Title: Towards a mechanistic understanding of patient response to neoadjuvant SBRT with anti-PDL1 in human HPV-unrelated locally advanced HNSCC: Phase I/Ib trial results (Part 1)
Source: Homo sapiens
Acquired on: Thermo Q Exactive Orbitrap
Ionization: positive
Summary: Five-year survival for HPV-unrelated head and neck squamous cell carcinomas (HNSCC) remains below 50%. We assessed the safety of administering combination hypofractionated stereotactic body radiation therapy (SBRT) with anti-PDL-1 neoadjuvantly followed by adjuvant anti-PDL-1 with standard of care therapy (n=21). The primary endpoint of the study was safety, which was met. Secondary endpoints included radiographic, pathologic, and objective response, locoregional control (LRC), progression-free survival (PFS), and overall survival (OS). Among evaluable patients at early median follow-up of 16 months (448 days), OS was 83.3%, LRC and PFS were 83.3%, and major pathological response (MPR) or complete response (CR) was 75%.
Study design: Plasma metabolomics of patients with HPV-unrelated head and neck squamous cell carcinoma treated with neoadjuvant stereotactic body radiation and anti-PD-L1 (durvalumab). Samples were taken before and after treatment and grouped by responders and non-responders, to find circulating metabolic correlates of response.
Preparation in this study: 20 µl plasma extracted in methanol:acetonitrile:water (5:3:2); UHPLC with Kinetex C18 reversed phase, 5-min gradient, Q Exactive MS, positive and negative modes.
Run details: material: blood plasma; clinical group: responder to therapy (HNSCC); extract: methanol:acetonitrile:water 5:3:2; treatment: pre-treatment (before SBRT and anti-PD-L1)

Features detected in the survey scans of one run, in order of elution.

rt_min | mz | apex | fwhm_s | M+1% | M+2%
1.70 | 232.154 | 2.0e5 | 2 | - | -
1.70 | 464.083 | 8.1e4 | 14 | - | -
1.70 | 103.059 | 7.2e4 | 8 | - | -
1.70 | 373.016 | 5.5e4 | 9 | - | -
1.70 | 280.162 | 5.4e4 | 28 | - | -
1.70 | 182.092 | 3.6e4 | 50 | - | -
1.70 | 166.086 | 2.2e5 | 2 | - | -
1.70 | 302.019 | 1.9e5 | 16 | - | -
1.70 | 710.220 | 1.7e5 | 1 | - | -
1.70 | 442.206 | 8.6e4 | 1 | - | -
1.70 | 120.081 | 8.2e4 | 3 | - | -
1.70 | 236.149 | 7.7e4 | 14 | - | -
1.70 | 133.086 | 6.7e4 | 5 | - | -
1.70 | 151.075 | 5.6e4 | 65 | - | -
1.70 | 123.081 | 5.0e4 | 63 | - | -
1.70 | 351.012 | 4.0e4 | 6 | - | -
1.71 | 304.175 | 2.1e5 | 17 | - | -
1.71 | 555.176 | 2.1e5 | 58 | - | -
1.71 | 81.521 | 2.0e5 | 9 | - | -
1.71 | 69.046 | 1.8e5 | 10 | - | -
1.71 | 196.060 | 1.6e5 | 2 | - | -
1.71 | 100.113 | 1.3e5 | 4 | - | -
1.71 | 146.117 | 1.3e5 | 6 | - | -
1.71 | 240.180 | 1.3e5 | 3 | - | -
1.71 | 631.803 | 1.2e5 | 2 | - | -
1.71 | 247.129 | 1.1e5 | 2 | - | -
1.71 | 349.017 | 9.8e4 | 10 | - | -
1.71 | 639.103 | 9.6e4 | 7 | - | -
1.71 | 192.138 | 8.5e4 | 2 | - | -
1.71 | 363.035 | 8.3e4 | 14 | - | -
1.71 | 271.227 | 7.7e4 | 65 | - | -
1.71 | 629.104 | 6.2e4 | 8 | - | -
1.71 | 143.070 | 5.6e4 | 63 | - | -
1.71 | 659.833 | 5.2e4 | 2 | - | -
1.71 | 127.112 | 5.0e4 | 64 | - | -
1.71 | 207.033 | 4.4e4 | 25 | - | -
1.71 | 97.065 | 4.1e4 | 5 | - | -
1.72 | 186.539 | 2.7e5 | 5 | - | -
1.72 | 331.053 | 2.6e5 | 9 | - | -
1.72 | 217.082 | 2.2e5 | 13 | - | -
1.72 | 126.091 | 2.1e5 | 2 | - | -
1.72 | 337.014 | 2.1e5 | 10 | - | -
1.72 | 219.123 | 1.9e5 | 17 | - | -
1.72 | 331.044 | 1.9e5 | 9 | - | -
1.72 | 582.206 | 1.9e5 | 5 | - | -
1.72 | 178.084 | 1.5e5 | 16 | - | -
1.72 | 469.177 | 1.4e5 | 8 | - | -
1.72 | 191.103 | 1.3e5 | 11 | - | -
1.72 | 233.077 | 1.2e5 | 8 | - | -
1.72 | 580.094 | 1.2e5 | 8 | - | -
1.72 | 296.105 | 1.1e5 | 8 | - | -
1.72 | 369.024 | 1.0e5 | 9 | - | -
1.72 | 115.076 | 9.1e4 | 66 | - | -
1.72 | 95.044 | 9.0e4 | 6 | - | -
1.72 | 264.180 | 8.0e4 | 16 | - | -
1.72 | 332.206 | 7.7e4 | 4 | - | -
1.72 | 95.061 | 6.9e4 | 5 | - | -
1.72 | 127.075 | 6.7e4 | 4 | - | -
1.72 | 143.118 | 6.2e4 | 2 | - | -
1.72 | 236.090 | 6.1e4 | 8 | - | -
1.72 | 75.101 | 6.1e4 | 5 | - | -
1.72 | 557.173 | 5.4e4 | 16 | - | -
1.72 | 657.226 | 5.4e4 | 16 | - | -
1.72 | 584.205 | 5.2e4 | 15 | - | -
1.72 | 151.112 | 4.9e4 | 64 | - | -
1.72 | 224.128 | 4.8e4 | 14 | - | -
1.72 | 391.284 | 4.6e4 | 63 | - | -
1.72 | 221.117 | 3.7e4 | 1 | - | -
1.72 | 388.046 | 3.4e4 | 6 | - | -
1.72 | 227.164 | 3.2e4 | 3 | - | -
1.72 | 227.079 | 2.3e5 | 2 | - | -
1.72 | 206.094 | 1.9e5 | 1 | - | -
1.72 | 130.065 | 1.8e5 | 2 | - | -
1.72 | 550.099 | 1.7e5 | 1 | - | -
1.72 | 170.060 | 1.7e5 | 1 | - | -
1.72 | 256.175 | 1.7e5 | 1 | - | -
1.72 | 254.009 | 1.4e5 | 2 | - | -
1.72 | 72.045 | 1.2e5 | 14 | - | -
1.72 | 143.073 | 1.1e5 | 1 | - | -
1.72 | 156.102 | 7.9e4 | 6 | - | -
1.72 | 94.546 | 7.4e4 | 7 | - | -
1.72 | 115.055 | 7.1e4 | 1 | - | -
1.72 | 150.128 | 6.7e4 | 4 | - | -
1.72 | 73.533 | 6.2e4 | 8 | - | -
1.72 | 109.522 | 5.2e4 | 7 | - | -
1.72 | 94.547 | 5.1e4 | 3 | - | -
1.72 | 172.206 | 4.7e4 | 5 | - | -
1.72 | 94.066 | 4.7e4 | 6 | - | -
1.72 | 136.112 | 4.4e4 | 3 | - | -
1.72 | 263.149 | 4.2e4 | 2 | - | -
1.73 | 261.144 | 2.8e5 | 2 | - | -
1.73 | 124.051 | 9.9e4 | 67 | - | -
1.73 | 248.022 | 9.8e4 | 2 | - | -
1.73 | 182.069 | 9.1e4 | 2 | - | -
1.73 | 203.091 | 5.5e4 | 2 | - | -
1.73 | 283.175 | 2.6e5 | 2 | - | -
1.73 | 248.164 | 2.3e5 | 2 | - | -
1.73 | 197.128 | 2.0e5 | 2 | - | -
1.73 | 179.118 | 1.9e5 | 1 | - | -
1.73 | 178.134 | 1.8e5 | 2 | - | -
1.73 | 168.065 | 1.2e5 | 7 | - | -
1.73 | 103.051 | 1.1e5 | 69 | - | -
1.73 | 122.097 | 1.1e5 | 3 | - | -
1.73 | 656.225 | 1.0e5 | 13 | - | -
1.73 | 141.055 | 9.8e4 | 3 | - | -
1.73 | 314.180 | 8.6e4 | 2 | - | -
1.73 | 199.180 | 6.8e4 | 28 | - | -
1.73 | 703.213 | 6.7e4 | 5 | - | -
1.73 | 214.034 | 4.3e4 | 2 | - | -
1.74 | 262.037 | 8.9e4 | 2 | - | -
1.74 | 112.112 | 7.1e4 | 1 | - | -
1.74 | 327.201 | 1.2e5 | 1 | - | -
1.74 | 124.087 | 1.1e5 | 10 | - | -
1.74 | 286.143 | 1.1e5 | 1 | - | -
1.74 | 144.175 | 1.0e5 | 1 | - | -
1.74 | 266.175 | 8.7e4 | 2 | - | -
1.74 | 143.107 | 7.3e4 | 3 | - | -
1.74 | 196.154 | 6.2e4 | 7 | - | -
1.74 | 111.541 | 5.0e4 | 2 | - | -
1.74 | 146.980 | 4.2e4 | 2 | - | -
1.75 | 329.030 | 2.4e5 | 16 | - | -
1.75 | 330.136 | 2.3e5 | 1 | - | -
1.75 | 102.128 | 2.2e5 | 7 | - | -
1.75 | 266.139 | 1.5e5 | 1 | - | -
1.75 | 143.081 | 1.4e5 | 8 | - | -
1.75 | 80.050 | 1.3e5 | 8 | - | -
1.75 | 140.107 | 1.3e5 | 1 | - | -
1.75 | 195.993 | 1.1e5 | 36 | - | -
1.75 | 358.207 | 1.0e5 | 1 | - | -
1.75 | 354.040 | 9.5e4 | 10 | - | -
1.75 | 175.071 | 8.0e4 | 7 | - | -
1.75 | 287.149 | 6.8e4 | 8 | - | -
1.75 | 214.122 | 5.6e4 | 7 | - | -
1.75 | 185.117 | 5.4e4 | 5 | - | -
1.75 | 154.990 | 2.7e5 | 57 | - | -
1.75 | 147.076 | 2.7e5 | 9 | - | -
1.75 | 130.159 | 2.5e5 | 2 | - | -
1.75 | 268.104 | 2.3e5 | 80 | - | -
1.75 | 247.092 | 2.2e5 | 8 | - | -
1.75 | 123.041 | 2.2e5 | 8 | - | -
1.75 | 102.536 | 1.7e5 | 4 | - | -
1.75 | 203.066 | 1.5e5 | 8 | - | -
1.75 | 217.107 | 1.3e5 | 2 | - | -
1.75 | 97.992 | 1.2e5 | 7 | - | -
1.75 | 127.050 | 1.1e5 | 15 | - | -
1.75 | 164.067 | 1.1e5 | 4 | - | -
1.75 | 167.107 | 1.0e5 | 4 | - | -
1.75 | 132.044 | 9.5e4 | 1 | - | -
1.75 | 295.929 | 9.2e4 | 3 | - | -
1.75 | 118.032 | 9.1e4 | 3 | - | -
1.75 | 82.066 | 8.7e4 | 5 | - | -
1.75 | 149.071 | 8.5e4 | 11 | - | -
1.75 | 208.039 | 8.0e4 | 6 | - | -
1.75 | 190.050 | 8.0e4 | 2 | - | -
1.75 | 167.998 | 7.8e4 | 8 | - | -
1.75 | 153.091 | 7.4e4 | 65 | - | -
1.75 | 155.154 | 6.9e4 | 1 | - | -
1.75 | 73.066 | 6.8e4 | 7 | - | -
1.75 | 111.519 | 6.3e4 | 5 | - | -
1.75 | 99.081 | 6.3e4 | 8 | - | -
1.75 | 285.040 | 6.1e4 | 5 | - | -
1.75 | 116.053 | 6.0e4 | 54 | - | -
1.75 | 150.055 | 5.6e4 | 1 | - | -
1.75 | 183.102 | 5.3e4 | 26 | - | -
1.75 | 89.507 | 5.2e4 | 6 | - | -
1.75 | 156.991 | 5.1e4 | 55 | - | -
1.75 | 199.133 | 3.5e4 | 2 | - | -
1.76 | 160.133 | 2.0e5 | 2 | - | -
1.76 | 476.306 | 1.6e5 | 1 | - | -
1.76 | 824.394 | 7.9e4 | 2 | - | -
1.76 | 264.090 | 4.4e4 | 2 | - | -
1.77 | 190.090 | 7.2e4 | 5 | - | -
1.77 | 829.694 | 1.5e5 | 1 | - | -
1.77 | 243.134 | 1.2e5 | 2 | - | -
1.77 | 83.081 | 4.5e4 | 2 | - | -
1.78 | 663.959 | 2.8e5 | 2 | - | -
1.78 | 737.619 | 2.3e5 | 2 | - | -
1.78 | 829.820 | 2.1e5 | 1 | - | -
1.78 | 737.508 | 2.1e5 | 1 | 100 | -
1.78 | 340.259 | 1.7e5 | 2 | - | -
1.78 | 664.158 | 1.7e5 | 2 | - | -
1.78 | 664.058 | 1.5e5 | 1 | - | -
1.78 | 715.719 | 1.3e5 | 2 | - | -
1.78 | 663.857 | 1.2e5 | 1 | - | -
1.78 | 287.100 | 1.1e5 | 2 | - | -
1.78 | 171.138 | 1.0e5 | 3 | - | -
1.78 | 171.076 | 8.2e4 | 5 | - | -
1.79 | 180.065 | 2.2e5 | 2 | - | -
1.79 | 85.085 | 9.0e4 | 4 | - | -
1.80 | 168.065 | 1.3e5 | 3 | - | -
1.81 | 204.087 | 2.2e5 | 2 | - | -
1.81 | 780.963 | 1.7e5 | 3 | - | -
1.81 | 185.165 | 1.0e5 | 3 | - | -
1.81 | 366.139 | 2.8e5 | 2 | - | -
1.81 | 657.234 | 2.3e5 | 2 | - | -
1.81 | 186.076 | 1.4e5 | 4 | - | -
1.82 | 638.099 | 9.5e4 | 5 | - | -
1.82 | 218.211 | 2.6e5 | 3 | - | -
1.82 | 213.142 | 2.6e5 | 4 | - | -
1.82 | 154.086 | 1.0e5 | 7 | - | -
